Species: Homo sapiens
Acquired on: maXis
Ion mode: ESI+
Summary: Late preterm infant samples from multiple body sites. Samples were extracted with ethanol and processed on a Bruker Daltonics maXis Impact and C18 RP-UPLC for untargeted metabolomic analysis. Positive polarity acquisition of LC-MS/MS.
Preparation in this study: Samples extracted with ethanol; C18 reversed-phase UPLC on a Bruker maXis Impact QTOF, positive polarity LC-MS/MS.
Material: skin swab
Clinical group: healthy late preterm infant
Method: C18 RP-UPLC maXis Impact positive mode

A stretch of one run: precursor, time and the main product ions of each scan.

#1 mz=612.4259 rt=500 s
Strong:
612.426
Weak:
283.270, 317.182, 609.333, 609.403, 610.353

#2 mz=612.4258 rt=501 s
Strong:
612.426
Weak:
209.061, 283.270, 315.107, 609.348, 609.428, 609.922

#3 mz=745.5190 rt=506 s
Strong:
745.524
Weak:
337.114, 743.522

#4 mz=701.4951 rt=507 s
Strong:
701.494
Weak:
117.095, 337.115, 365.140, 699.477

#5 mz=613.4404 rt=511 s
Strong:
611.419, 611.917, 613.441
Weak:
317.178, 427.371, 459.290

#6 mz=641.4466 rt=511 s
Strong:
325.205, 337.109, 641.445
Weak:
638.444, 639.391

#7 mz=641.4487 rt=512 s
Strong:
641.447
Weak:
117.095, 189.172, 325.203, 337.110, 365.154, 639.401

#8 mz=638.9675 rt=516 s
Strong:
175.143, 325.206, 337.113, 637.400

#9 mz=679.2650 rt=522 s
Strong:
337.111, 365.142, 366.145
Weak:
337.045, 338.115, 339.118, 367.150, 676.455, 677.419, 677.455

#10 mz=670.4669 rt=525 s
Strong:
670.465
Weak:
365.145, 667.424, 667.486, 668.419, 668.527

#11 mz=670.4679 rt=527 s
Strong:
670.465
Weak:
117.094, 407.215, 448.307, 667.416, 667.462, 667.520, 668.412

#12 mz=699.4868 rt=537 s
Strong:
699.486
Weak:
117.094, 184.078, 233.178, 337.108, 365.142, 384.331, 459.328, 505.338

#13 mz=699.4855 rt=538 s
Strong:
699.487
Weak:
115.075, 117.092, 175.135, 184.077, 233.174, 337.109, 389.256, 447.306, 505.340, 679.591, 697.472

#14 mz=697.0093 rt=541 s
Strong:
117.092, 337.109, 389.251, 447.303, 505.350, 693.475, 694.471, 695.475

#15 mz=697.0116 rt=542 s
Strong:
117.098, 337.115, 355.305, 384.330, 401.358, 563.387, 665.613, 693.474, 694.461, 695.480

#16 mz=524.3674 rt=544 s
Strong:
524.369
Weak:
522.610

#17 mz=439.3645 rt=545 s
Strong:
439.363
Weak:
109.102, 133.103, 137.132, 149.098, 177.133, 233.158, 233.189, 287.245, 421.351, 437.286

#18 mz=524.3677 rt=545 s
Strong:
524.368
Weak:
522.606

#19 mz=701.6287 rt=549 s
Strong:
117.092, 184.076, 365.137, 384.332, 385.333, 401.357, 402.363, 665.602, 666.604, 698.482, 698.979, 699.482, 699.988
Weak:
105.070, 108.084, 115.077, 131.082, 175.138, 233.174, 355.297, 400.331, 681.609

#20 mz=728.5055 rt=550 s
Strong:
725.506, 725.839, 726.174, 728.507
Weak:
117.090, 157.107, 175.135, 313.204, 337.101, 389.259, 447.298, 505.343, 563.379, 679.474, 726.503, 726.849

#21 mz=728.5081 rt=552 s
Strong:
725.506, 725.841, 726.178, 728.507
Weak:
115.076, 117.092, 157.104, 175.134, 331.212, 337.113, 389.251, 447.300, 505.342, 563.384, 564.382, 621.428, 679.465, 724.470, 726.508, 726.843

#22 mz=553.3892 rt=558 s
Strong:
553.388
Weak:
282.281, 337.106, 550.635, 551.640

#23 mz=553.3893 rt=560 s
Strong:
550.633, 553.389
Weak:
337.111, 551.408, 551.647

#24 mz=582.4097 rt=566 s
Strong:
582.409
Weak:
579.361, 580.365

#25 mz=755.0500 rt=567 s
Strong:
115.074, 117.092, 157.105, 186.125, 447.294, 505.343, 563.383, 679.475, 737.508

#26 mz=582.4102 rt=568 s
Strong:
582.409
Weak:
173.155, 579.351, 580.361

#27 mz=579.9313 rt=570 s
Strong:
337.109, 576.428, 577.437

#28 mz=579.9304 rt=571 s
Strong:
337.108, 576.411

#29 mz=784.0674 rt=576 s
Strong:
117.092, 175.137, 186.123, 233.177, 337.108, 371.243, 389.256, 447.295, 505.339, 563.382, 621.416, 679.475, 725.507, 725.836, 726.177, 737.505

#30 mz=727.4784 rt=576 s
Strong:
108.089, 117.092, 725.502, 725.841, 727.479
Weak:
115.076, 157.122, 175.136, 177.126, 233.179, 389.251, 505.339, 704.465, 705.003
